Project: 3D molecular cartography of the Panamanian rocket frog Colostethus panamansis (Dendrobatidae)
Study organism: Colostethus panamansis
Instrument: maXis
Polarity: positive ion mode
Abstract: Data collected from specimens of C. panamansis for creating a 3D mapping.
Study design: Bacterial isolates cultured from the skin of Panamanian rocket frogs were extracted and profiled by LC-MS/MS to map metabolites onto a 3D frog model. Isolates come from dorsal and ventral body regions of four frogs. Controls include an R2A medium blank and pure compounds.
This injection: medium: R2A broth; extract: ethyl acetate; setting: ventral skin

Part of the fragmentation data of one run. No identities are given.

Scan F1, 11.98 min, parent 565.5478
281.2933 | 16
282.2781 | 100
283.2808 | 19
299.3040 | 13
309.3249 | 13
310.3094 | 97
311.3121 | 19
327.3353 | 19

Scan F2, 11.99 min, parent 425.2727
97.1058 | 53
101.0626 | 65
132.9907 | 44
138.0520 | 45
149.0270 | 100
153.0176 | 50
171.0125 | 59
171.1423 | 47
179.0741 | 43
181.1355 | 55
193.1318 | 44
195.0954 | 71
199.1480 | 52
201.0576 | 42
205.0818 | 58
211.1030 | 48
265.1104 | 62
283.2024 | 52
293.1569 | 57
298.1641 | 83
301.1434 | 47
315.1335 | 65
325.2260 | 45
363.1758 | 50
364.2374 | 43
380.1494 | 50
382.2346 | 76
423.1291 | 51

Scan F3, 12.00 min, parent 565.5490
281.2944 | 17
282.2787 | 100
283.2819 | 19
299.3047 | 19
309.3261 | 17
310.3099 | 94
311.3139 | 23
327.3365 | 15

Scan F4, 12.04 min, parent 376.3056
97.0646 | 38
127.0585 | 44
138.0545 | 29
140.0788 | 26
151.1116 | 25
173.1670 | 27
177.1576 | 21
207.1115 | 37
231.0036 | 30
249.2508 | 27
250.9663 | 23
264.1633 | 24
269.0009 | 25
272.1538 | 30
289.1369 | 27
291.1522 | 22
300.0695 | 28
305.0211 | 26
335.1683 | 26
335.2152 | 26
374.3069 | 100

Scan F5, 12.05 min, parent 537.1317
281.2939 | 17
282.2782 | 100
283.2791 | 16
299.3051 | 12
310.3170 | 5

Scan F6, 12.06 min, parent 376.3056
115.0807 | 23
164.1445 | 18
187.1450 | 22
191.0948 | 20
194.1517 | 19
216.1223 | 19
217.0837 | 20
219.1487 | 20
232.0752 | 16
252.1568 | 20
261.0980 | 18
263.1158 | 20
288.0021 | 16
291.1870 | 20
294.2839 | 19
303.1533 | 17
319.1549 | 20
319.1876 | 25
357.0686 | 16
359.1751 | 23
362.2541 | 24
370.7535 | 16
374.2118 | 25
374.2968 | 100

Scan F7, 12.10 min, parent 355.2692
118.1053 | 43
123.1141 | 25
138.0915 | 46
144.0779 | 30
152.1127 | 36
161.1260 | 37
162.1367 | 33
210.0834 | 29
211.1057 | 24
212.1583 | 27
213.1700 | 25
220.2103 | 25
224.1226 | 27
240.1017 | 29
265.1310 | 32
283.0719 | 25
284.3044 | 25
308.1370 | 52
310.2195 | 100
311.1953 | 54
312.1952 | 25
313.2365 | 27
319.2977 | 33
336.3006 | 48
353.2273 | 49

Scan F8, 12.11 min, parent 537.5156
281.2933 | 16
282.2784 | 100
283.2822 | 21
299.3053 | 16

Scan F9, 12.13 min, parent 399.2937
100.0687 | 27
137.0923 | 32
159.1368 | 23
161.1298 | 32
163.0801 | 28
167.0837 | 36
194.0802 | 23
198.1272 | 23
209.0752 | 33
216.0506 | 25
230.1979 | 27
234.1302 | 25
237.1035 | 24
243.0719 | 75
249.1144 | 25
263.1774 | 41
265.1432 | 27
291.1753 | 100
300.1421 | 25
306.2189 | 24
308.2340 | 29
309.2188 | 29
336.2319 | 48
359.2232 | 23
397.1235 | 23
397.1779 | 27
397.3171 | 31

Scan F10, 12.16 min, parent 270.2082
112.0748 | 6
123.0936 | 4
123.1097 | 5
127.0968 | 5
140.1057 | 14
141.1090 | 5
167.1198 | 18
168.1000 | 30
169.0880 | 5
169.1085 | 7
179.1177 | 5
207.1467 | 16
210.1100 | 12
225.1598 | 100
226.1585 | 10

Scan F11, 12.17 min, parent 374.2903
95.0511 | 100
99.0476 | 82
101.0583 | 71
104.0631 | 76
123.0792 | 82
139.0836 | 98
151.0332 | 63
151.0656 | 56
162.0572 | 93
176.0689 | 63
176.1039 | 68
202.0851 | 63
209.1245 | 55
227.0304 | 78
251.1340 | 60
273.0542 | 56
277.0338 | 59
277.1610 | 57
300.0642 | 67
312.1783 | 73
317.2107 | 75
320.2232 | 68
327.1895 | 57
356.2849 | 57
357.1127 | 66
358.2343 | 58
372.2878 | 59
372.3212 | 60

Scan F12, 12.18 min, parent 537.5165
281.2942 | 19
282.2776 | 100
283.2820 | 20
299.3036 | 20
310.3076 | 4

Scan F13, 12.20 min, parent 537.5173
254.2491 | 6
281.2962 | 16
282.2778 | 100
283.2804 | 24
299.3039 | 18
300.3057 | 5
310.3102 | 4

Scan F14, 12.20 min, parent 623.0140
289.9389 | 7
309.9498 | 4
311.9545 | 4
331.9561 | 11
333.9504 | 6
351.9576 | 11
353.9524 | 5
373.9540 | 5
393.9716 | 23
395.9657 | 6
413.9742 | 9
415.9696 | 11
455.9859 | 23
475.9951 | 17
477.9854 | 32
540.0055 | 100
541.0070 | 17
558.0160 | 25
559.0101 | 8

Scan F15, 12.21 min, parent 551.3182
161.0976 | 48
181.0844 | 48
195.1021 | 40
198.0992 | 50
221.1130 | 41
223.0612 | 74
223.0910 | 37
225.0400 | 93
239.0902 | 36
243.1420 | 38
267.0780 | 46
281.2905 | 49
282.2849 | 73
285.0175 | 36
296.2940 | 63
299.0575 | 77
299.1929 | 68
323.1459 | 49
331.1919 | 37
355.0714 | 100
380.2269 | 39
423.2538 | 69
491.3162 | 37
495.2678 | 39
496.2688 | 50
509.3510 | 53
549.3758 | 52
549.4422 | 49

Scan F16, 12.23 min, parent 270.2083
98.0619 | 9
121.0998 | 5
140.1073 | 35
167.1181 | 21
168.1016 | 24
169.0902 | 5
179.1158 | 6
207.1481 | 10
208.1524 | 11
224.1272 | 5
225.1587 | 100
226.1421 | 19
226.1597 | 15

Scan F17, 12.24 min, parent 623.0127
123.0378 | 6
125.9931 | 5
204.9736 | 6
269.9389 | 10
270.9171 | 5
309.9480 | 9
329.9595 | 7
331.9548 | 11
333.9497 | 8
351.9619 | 11
352.9601 | 8
353.9483 | 5
391.9677 | 7
393.9667 | 19
395.9645 | 5
411.9796 | 5
413.9766 | 16
415.9753 | 17
455.9853 | 25
456.9868 | 5
457.9841 | 10
475.9908 | 14
477.9886 | 40
478.9805 | 13
540.0034 | 100
541.0100 | 14
558.0151 | 36

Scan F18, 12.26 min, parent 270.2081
126.0918 | 10
140.1082 | 24
167.1183 | 14
168.0741 | 5
168.1004 | 29
207.1482 | 16
208.1492 | 6
224.1262 | 8
225.1596 | 100
226.1580 | 14
227.1438 | 5

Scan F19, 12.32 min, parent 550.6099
95.0887 | 45
179.0662 | 39
184.1083 | 46
194.1546 | 50
199.0993 | 40
206.1261 | 38
240.1323 | 46
278.1115 | 44
282.2692 | 65
285.0146 | 40
296.1620 | 39
296.2897 | 40
298.3439 | 86
299.3433 | 50
343.2207 | 65
355.0298 | 43
355.0661 | 38
376.3196 | 49
377.3177 | 53
401.2805 | 55
412.1663 | 44
423.1901 | 38
455.2076 | 48
493.2005 | 44
535.3329 | 77
547.1235 | 41
547.4053 | 100
548.3196 | 41

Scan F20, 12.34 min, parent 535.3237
281.2928 | 14
282.2796 | 100
283.2811 | 6
299.3069 | 12

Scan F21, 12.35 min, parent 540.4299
254.2471 | 7
281.2957 | 11
282.2776 | 100
283.2828 | 47
299.3040 | 16
300.3069 | 9
310.3082 | 5
537.3506 | 8

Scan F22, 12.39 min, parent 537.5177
254.2479 | 7
281.2934 | 13
282.2780 | 100
283.2806 | 18
299.3064 | 15
310.3135 | 4
535.3409 | 6

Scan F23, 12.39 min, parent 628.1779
149.0433 | 8
167.0579 | 16
207.0405 | 7
223.0644 | 41
224.0630 | 9
225.0413 | 35
226.0460 | 7
266.9980 | 13
267.9987 | 7
268.9762 | 8
281.0533 | 10
285.0084 | 48
286.0077 | 14
299.0616 | 53
300.0601 | 16
301.0639 | 11
303.0201 | 10
355.0703 | 100
356.0676 | 35
357.0631 | 16
358.0718 | 7
359.0273 | 13
360.0295 | 9
361.0223 | 9
371.0978 | 22
372.0996 | 8
373.0841 | 11
445.1161 | 7

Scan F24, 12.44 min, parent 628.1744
167.0544 | 12
223.0630 | 56
224.0632 | 11
225.0418 | 35
226.0435 | 6
266.9991 | 10
268.9780 | 6
281.0493 | 12
285.0090 | 40
286.0105 | 11
287.0055 | 8
297.0812 | 5
299.0609 | 57
300.0614 | 15
301.0586 | 9
303.0197 | 13
341.0171 | 5
355.0694 | 100
356.0707 | 30
357.0677 | 14
359.0281 | 31
360.0280 | 7
361.0255 | 5
371.1002 | 16
373.0823 | 10
374.0783 | 4
429.0895 | 5

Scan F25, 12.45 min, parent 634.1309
167.0561 | 15
223.0610 | 52
224.0620 | 44
225.0532 | 46
226.0456 | 19
227.0382 | 26
283.0533 | 19
285.0088 | 37
287.0074 | 47
288.0085 | 18
299.0704 | 21
300.0629 | 32
301.0587 | 44
302.0562 | 43
305.0173 | 15
306.0190 | 22
355.0696 | 46
356.0708 | 68
357.0710 | 78
358.0676 | 100
359.0613 | 36
360.0374 | 16
361.0307 | 32
362.0316 | 18
373.0931 | 20
375.0872 | 14
432.0703 | 15
433.0752 | 21

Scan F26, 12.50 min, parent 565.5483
281.2938 | 14
282.2787 | 100
283.2813 | 21
284.2830 | 5
299.3060 | 19
309.3237 | 14
310.3093 | 94
311.3152 | 21
327.3372 | 17
328.3374 | 5

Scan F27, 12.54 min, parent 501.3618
123.0386 | 76
123.0812 | 51
142.9402 | 51
153.0672 | 50
154.0970 | 53
158.1620 | 65
163.1107 | 76
165.0917 | 73
177.0934 | 62
191.1786 | 48
197.0733 | 70
223.1296 | 52
228.1934 | 53
267.1673 | 53
280.1656 | 57
323.3272 | 58
355.0694 | 50
365.3648 | 72
367.1714 | 50
381.2908 | 100
384.2437 | 68
389.1688 | 63
424.9694 | 52
445.3603 | 70
456.2470 | 57
463.3595 | 51
481.2782 | 48
499.3785 | 64

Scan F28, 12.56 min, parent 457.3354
102.1368 | 52
109.1011 | 45
123.0394 | 55
127.0746 | 57
155.1041 | 48
181.0791 | 100
183.0315 | 46
192.1060 | 60
207.0947 | 48
210.0828 | 46
211.1404 | 54
219.1787 | 58
223.0876 | 43
234.1706 | 52
237.1225 | 76
288.1765 | 60
366.2045 | 44
373.2925 | 48
395.7041 | 41
396.2388 | 51
404.3548 | 48
414.2549 | 43
454.4532 | 55
455.3344 | 54
455.4013 | 57

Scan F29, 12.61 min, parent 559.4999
136.0605 | 100
137.0706 | 45
163.1532 | 32
183.0983 | 27
195.1012 | 26
237.1159 | 32
243.0954 | 27
253.1405 | 28
256.1728 | 29
275.1179 | 28
279.0406 | 29
287.1412 | 32
304.1190 | 29
307.1600 | 36
308.2783 | 30
313.1697 | 29
317.2034 | 45
340.1411 | 27
341.0113 | 35
403.3419 | 36
411.2030 | 35
436.9797 | 34
457.2822 | 30
487.4091 | 28
489.3620 | 47
501.2821 | 28
515.3138 | 32
557.4641 | 42

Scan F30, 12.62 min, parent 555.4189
125.0965 | 6
127.1142 | 6
136.0607 | 100
137.0661 | 6
169.0880 | 7
204.1249 | 21
205.1460 | 5
207.1067 | 6
210.0751 | 5
221.1154 | 6
225.0378 | 8
229.0524 | 5
235.9891 | 5
237.1061 | 11
285.0094 | 6
297.2952 | 7
299.0670 | 8
309.1273 | 5
336.2980 | 9
355.0940 | 6
365.2213 | 5
403.1091 | 5
471.3480 | 7
487.3774 | 21
488.3780 | 15
537.3167 | 9
552.6350 | 10
553.3076 | 8
